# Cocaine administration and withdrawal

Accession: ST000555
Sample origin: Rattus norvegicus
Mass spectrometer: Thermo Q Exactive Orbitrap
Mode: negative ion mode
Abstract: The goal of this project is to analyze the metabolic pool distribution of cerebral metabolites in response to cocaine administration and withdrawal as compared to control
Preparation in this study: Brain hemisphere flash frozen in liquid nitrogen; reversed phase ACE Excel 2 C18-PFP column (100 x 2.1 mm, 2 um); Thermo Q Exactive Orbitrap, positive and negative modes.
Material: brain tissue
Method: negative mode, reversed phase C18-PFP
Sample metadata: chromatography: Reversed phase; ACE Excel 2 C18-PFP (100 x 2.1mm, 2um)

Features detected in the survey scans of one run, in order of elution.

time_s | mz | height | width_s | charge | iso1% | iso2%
41 | 379.0 | 5.4e4 | 2 | - | - | -
41 | 384.9 | 5.3e4 | 3 | - | - | -
41 | 205.0 | 4.8e4 | 2 | - | - | -
41 | 354.0 | 4.3e4 | 3 | - | - | -
41 | 189.0 | 4.2e4 | 2 | - | - | -
41 | 562.9 | 4.1e4 | 4 | - | - | -
41 | 752.9 | 4.0e4 | 4 | - | - | -
42 | 173.1 | 2.4e5 | 5 | - | - | -
42 | 357.1 | 1.9e5 | 2 | 1 | 19 | -
42 | 373.0 | 1.9e5 | 4 | 1 | 25 | 22
42 | 540.6 | 9.7e4 | 2 | - | - | -
42 | 708.4 | 8.9e4 | 2 | - | - | -
42 | 546.8 | 5.0e4 | 2 | - | - | -
42 | 698.8 | 5.0e4 | 2 | - | - | -
42 | 167.0 | 5.0e6 | 3 | 1 | 8 | 1
42 | 335.0 | 1.4e6 | 2 | 1 | 12 | -
42 | 670.5 | 6.8e4 | 2 | 1 | 31 | -
42 | 502.6 | 5.8e4 | 2 | - | - | -
42 | 882.7 | 4.1e4 | 2 | - | - | -
42 | 773.1 | 4.1e4 | 3 | - | - | -
43 | 91.0 | 2.7e6 | 2 | 1 | 4 | -
43 | 509.0 | 3.5e5 | 2 | 1 | 22 | 6
43 | 134.9 | 2.0e5 | 2 | 1 | 6 | -
43 | 773.6 | 6.6e4 | 2 | 1 | 39 | -
43 | 438.0 | 4.5e4 | 2 | - | - | -
43 | 183.0 | 4.4e4 | 2 | - | - | -
43 | 341.0 | 4.2e5 | 3 | 1 | 14 | -
43 | 683.0 | 1.7e5 | 2 | 1 | 23 | 10
43 | 496.0 | 1.3e5 | 3 | 1 | 28 | -
43 | 611.9 | 9.0e4 | 3 | 1 | 33 | -
43 | 515.1 | 8.6e4 | 4 | 1 | 21 | -
43 | 786.0 | 6.0e4 | 2 | - | - | -
43 | 715.0 | 4.0e4 | 4 | - | - | -
44 | 154.0 | 4.3e5 | 4 | - | - | -
44 | 114.0 | 3.4e5 | 3 | 1 | 8 | -
45 | 375.1 | 6.0e4 | 2 | - | - | -
47 | 408.0 | 4.7e4 | 3 | 1 | 22 | 7
47 | 253.1 | 1.2e6 | 3 | 1 | 10 | 2
47 | 507.0 | 1.7e5 | 2 | 1 | 17 | -
47 | 427.1 | 1.0e5 | 2 | 1 | 26 | 3
